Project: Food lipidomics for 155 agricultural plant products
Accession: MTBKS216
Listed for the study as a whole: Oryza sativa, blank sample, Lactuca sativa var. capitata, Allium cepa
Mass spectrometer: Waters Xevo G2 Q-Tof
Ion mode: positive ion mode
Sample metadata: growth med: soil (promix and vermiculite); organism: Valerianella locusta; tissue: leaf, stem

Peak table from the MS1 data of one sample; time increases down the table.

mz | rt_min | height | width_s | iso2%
821.7707 | 9.34 | 2.7e2 | 5 | -
916.8106 | 9.36 | 5.8e2 | 5 | -
910.6466 | 9.36 | 4.4e2 | 4 | -
395.3658 | 9.36 | 3.4e2 | 6 | -
708.6632 | 9.36 | 2.8e2 | 5 | -
1371.2537 | 9.37 | 1.4e3 | 6 | -
735.6744 | 9.37 | 1.2e3 | 6 | -
893.5309 | 9.37 | 6.8e2 | 4 | -
1373.3007 | 9.37 | 5.0e2 | 3 | -
907.6373 | 9.37 | 4.9e2 | 5 | -
562.5298 | 9.37 | 4.2e2 | 7 | -
945.8505 | 9.37 | 4.2e2 | 6 | -
823.7380 | 9.37 | 3.8e2 | 4 | -
757.5476 | 9.37 | 2.7e2 | 6 | -
1376.1971 | 9.37 | 2.7e2 | 4 | -
391.2860 | 9.39 | 1.4e3 | 8 | -
722.6659 | 9.39 | 4.8e2 | 7 | -
699.6023 | 9.39 | 4.5e2 | 6 | -
909.6253 | 9.39 | 4.2e2 | 2 | -
843.8030 | 9.39 | 4.0e2 | 5 | -
691.5056 | 9.39 | 3.6e2 | 7 | -
536.4367 | 9.40 | 1.3e3 | 13 | -
241.1960 | 9.40 | 4.6e2 | 2 | -
785.5180 | 9.40 | 4.2e2 | 6 | -
991.9381 | 9.40 | 2.9e2 | 3 | -
1377.2341 | 9.40 | 2.8e2 | 6 | -
893.5402 | 9.41 | 7.3e2 | 5 | -
895.5258 | 9.41 | 2.6e2 | 4 | -
758.5710 | 9.41 | 5.4e2 | 3 | -
990.9176 | 9.41 | 3.5e2 | 2 | -
931.8580 | 9.41 | 3.3e2 | 4 | -
149.9338 | 9.42 | 8.6e2 | 4 | -
392.2869 | 9.42 | 5.0e2 | 7 | -
190.9604 | 9.42 | 4.0e2 | 2 | -
906.8560 | 9.42 | 3.0e2 | 5 | -
715.5810 | 9.42 | 2.8e2 | 2 | -
1021.8926 | 9.43 | 1.1e3 | 5 | -
842.7933 | 9.43 | 8.2e2 | 7 | -
780.5443 | 9.43 | 5.3e2 | 2 | -
688.4883 | 9.43 | 5.1e2 | 19 | -
1023.9101 | 9.43 | 3.3e2 | 2 | -
130.0503 | 9.43 | 3.3e2 | 6 | -
843.7829 | 9.43 | 3.0e2 | 1 | -
778.5414 | 9.43 | 2.7e2 | 2 | -
170.1278 | 9.43 | 9.5e2 | 9 | -
207.1538 | 9.43 | 3.6e2 | 5 | -
699.6190 | 9.44 | 9.0e2 | 2 | -
1006.8761 | 9.44 | 3.3e2 | 1 | -
129.1014 | 9.44 | 3.0e2 | 8 | -
990.9479 | 9.44 | 2.9e2 | 5 | -
167.0302 | 9.44 | 4.2e2 | 4 | -
409.3817 | 9.45 | 5.5e2 | 5 | -
907.6521 | 9.45 | 3.3e2 | 2 | -
279.1490 | 9.45 | 3.2e2 | 2 | -
785.5222 | 9.45 | 3.0e2 | 3 | -
756.5398 | 9.45 | 2.8e2 | 5 | -
391.2824 | 9.45 | 1.4e3 | 10 | -
147.9305 | 9.45 | 1.1e3 | 9 | -
714.5013 | 9.45 | 5.5e2 | 2 | -
207.1609 | 9.45 | 4.6e2 | 3 | -
945.8785 | 9.45 | 3.9e2 | 2 | -
1023.8957 | 9.45 | 3.6e2 | 3 | -
905.8273 | 9.45 | 1.5e3 | 1 | -
904.8217 | 9.45 | 7.1e2 | 2 | -
759.5569 | 9.45 | 4.0e2 | 2 | -
856.8031 | 9.46 | 5.7e2 | 1 | -
118.0892 | 9.46 | 4.1e2 | 4 | -
695.4552 | 9.46 | 4.0e2 | 2 | -
735.6922 | 9.46 | 3.3e2 | 2 | -
426.3036 | 9.46 | 3.0e2 | 2 | -
546.5099 | 9.47 | 9.3e2 | 7 | -
1022.8809 | 9.47 | 5.6e2 | 5 | -
688.4861 | 9.47 | 4.5e2 | 2 | -
758.5580 | 9.48 | 5.1e2 | 2 | -
1010.8862 | 9.48 | 4.5e2 | 2 | -
895.5450 | 9.48 | 3.3e2 | 1 | -
872.8167 | 9.48 | 2.9e2 | 7 | -
993.8374 | 9.48 | 2.6e2 | 3 | -
695.4441 | 9.49 | 6.6e2 | 2 | -
778.5340 | 9.49 | 4.3e2 | 3 | -
279.1616 | 9.49 | 3.3e2 | 3 | -
831.7919 | 9.49 | 1.5e3 | 2 | -
536.4319 | 9.49 | 1.2e3 | 2 | -
968.8634 | 9.49 | 9.0e2 | 2 | -
909.6213 | 9.49 | 6.5e2 | 2 | -
171.1469 | 9.49 | 4.3e2 | 2 | -
758.5737 | 9.50 | 7.7e2 | 2 | -
690.4997 | 9.50 | 5.7e2 | 2 | -
425.8038 | 9.50 | 4.4e2 | 2 | -
909.6448 | 9.50 | 4.9e2 | 2 | -
188.9585 | 9.51 | 7.8e2 | 22 | -
169.1351 | 9.51 | 4.0e2 | 2 | -
981.8325 | 9.51 | 3.6e2 | 1 | -
547.5138 | 9.51 | 3.4e2 | 4 | -
756.5662 | 9.51 | 3.0e2 | 2 | -
857.8114 | 9.51 | 3.1e2 | 1 | -
171.1500 | 9.52 | 3.8e2 | 2 | -
932.8421 | 9.52 | 3.1e2 | 6 | -
971.8938 | 9.52 | 2.6e2 | 2 | -
981.8789 | 9.52 | 3.0e2 | 1 | -
860.8081 | 9.52 | 2.9e2 | 2 | -
820.7704 | 9.53 | 4.9e2 | 2 | -
714.4843 | 9.53 | 4.2e2 | 3 | -
279.1649 | 9.53 | 3.7e2 | 2 | -
782.5785 | 9.53 | 3.0e2 | 2 | -
972.8830 | 9.53 | 3.6e2 | 3 | -
844.7687 | 9.53 | 6.2e2 | 2 | -
756.5205 | 9.53 | 4.3e2 | 2 | -
118.0864 | 9.53 | 4.1e2 | 3 | -
933.8519 | 9.53 | 3.5e2 | 3 | -
691.5042 | 9.53 | 3.2e2 | 3 | -
714.5075 | 9.54 | 7.7e2 | 4 | -
893.5340 | 9.54 | 7.5e2 | 4 | -
536.4384 | 9.54 | 1.0e3 | 8 | -
969.8687 | 9.54 | 4.3e2 | 2 | -
782.5645 | 9.55 | 5.9e2 | 2 | -
758.5443 | 9.55 | 5.4e2 | 2 | -
688.4880 | 9.55 | 3.4e2 | 2 | -
207.1560 | 9.55 | 2.7e2 | 3 | -
392.2780 | 9.55 | 5.5e2 | 2 | -
413.8019 | 9.55 | 3.2e2 | 2 | -
980.8707 | 9.55 | 3.0e2 | 1 | -
970.8502 | 9.56 | 5.1e2 | 2 | -
997.9058 | 9.56 | 4.4e2 | 2 | -
820.7872 | 9.56 | 3.9e2 | 1 | -
1425.3902 | 9.56 | 3.3e2 | 2 | -
869.6549 | 9.56 | 2.6e2 | 4 | -
409.3794 | 9.56 | 4.6e2 | 3 | -
1098.7714 | 9.56 | 6.1e2 | 2 | -
759.5780 | 9.56 | 5.3e2 | 2 | -
111.0894 | 9.56 | 4.7e2 | 3 | -
932.8203 | 9.56 | 2.7e2 | 1 | -
425.7973 | 9.57 | 3.4e2 | 2 | -
690.5099 | 9.57 | 8.6e2 | 3 | -
207.1616 | 9.57 | 4.7e2 | 3 | -
575.4967 | 9.57 | 4.4e2 | 2 | -
712.4850 | 9.57 | 2.9e2 | 1 | -
434.8245 | 9.57 | 2.7e2 | 3 | -
537.4349 | 9.58 | 5.6e2 | 3 | -
130.0484 | 9.58 | 4.0e2 | 3 | -
780.5520 | 9.58 | 3.5e2 | 10 | -
868.6500 | 9.58 | 3.4e2 | 2 | -
892.5227 | 9.58 | 2.9e2 | 2 | -
958.8700 | 9.58 | 8.1e2 | 3 | -
894.5431 | 9.58 | 5.8e2 | 14 | -
1050.9238 | 9.58 | 3.4e2 | 3 | -
998.8970 | 9.58 | 2.7e2 | 3 | -
424.7912 | 9.58 | 2.7e2 | 2 | -
714.4939 | 9.59 | 6.0e2 | 2 | -
188.9589 | 9.59 | 7.5e2 | 9 | -
1096.7792 | 9.59 | 6.4e2 | 4 | -
129.1030 | 9.59 | 4.6e2 | 2 | -
873.5708 | 9.59 | 4.5e2 | 5 | -
392.2791 | 9.59 | 4.1e2 | 2 | -
907.6501 | 9.59 | 3.5e2 | 3 | -
1010.9013 | 9.59 | 3.5e2 | 4 | -
688.4705 | 9.59 | 2.6e2 | 2 | -
897.8380 | 9.60 | 9.4e2 | 2 | 26
190.9541 | 9.60 | 6.1e2 | 2 | -
167.0314 | 9.60 | 4.0e2 | 2 | -
883.8164 | 9.60 | 3.8e2 | 4 | -
1062.9179 | 9.60 | 1.1e3 | 2 | -
536.4326 | 9.60 | 6.8e2 | 4 | -
758.5724 | 9.60 | 3.9e2 | 6 | -
872.5723 | 9.60 | 1.2e3 | 7 | -
862.7812 | 9.60 | 5.2e2 | 3 | -
111.0925 | 9.60 | 3.7e2 | 2 | -
696.6523 | 9.60 | 3.5e2 | 4 | -
129.1003 | 9.60 | 2.6e2 | 9 | -
1097.7797 | 9.61 | 1.1e3 | 3 | -
690.4944 | 9.61 | 6.1e2 | 5 | -
859.8333 | 9.61 | 5.1e2 | 3 | -
1097.7622 | 9.61 | 8.4e2 | 7 | -
1095.7626 | 9.61 | 7.6e2 | 5 | -
818.7826 | 9.61 | 3.1e2 | 3 | -
884.8303 | 9.61 | 3.1e2 | 6 | -
778.5435 | 9.61 | 2.8e2 | 3 | -
898.8369 | 9.62 | 1.1e3 | 4 | -
893.5471 | 9.62 | 7.0e2 | 4 | -
861.7728 | 9.62 | 6.7e2 | 4 | -
871.8348 | 9.62 | 5.7e2 | 5 | -
170.1215 | 9.62 | 4.0e2 | 5 | -
831.7978 | 9.62 | 3.4e2 | 5 | -
118.0845 | 9.62 | 3.4e2 | 3 | -
1035.9088 | 9.62 | 2.9e2 | 5 | -
1026.9029 | 9.62 | 2.6e2 | 4 | -
149.0229 | 9.63 | 1.1e3 | 13 | -
1049.9161 | 9.63 | 7.8e2 | 3 | -
882.8228 | 9.63 | 4.9e2 | 6 | -
918.8617 | 9.63 | 4.1e2 | 4 | -
1136.9696 | 9.65 | 2.6e2 | 3 | -
423.3919 | 9.66 | 3.9e2 | 8 | -
994.8674 | 9.66 | 3.4e2 | 5 | -
872.5898 | 9.67 | 1.0e3 | 6 | -
423.3982 | 9.67 | 5.6e2 | 5 | -
919.8521 | 9.67 | 4.6e2 | 6 | -
1111.7457 | 9.68 | 1.1e3 | 9 | -
880.8196 | 9.68 | 8.7e2 | 4 | -
1047.9046 | 9.68 | 8.5e2 | 6 | -
748.6039 | 9.68 | 7.6e2 | 8 | -
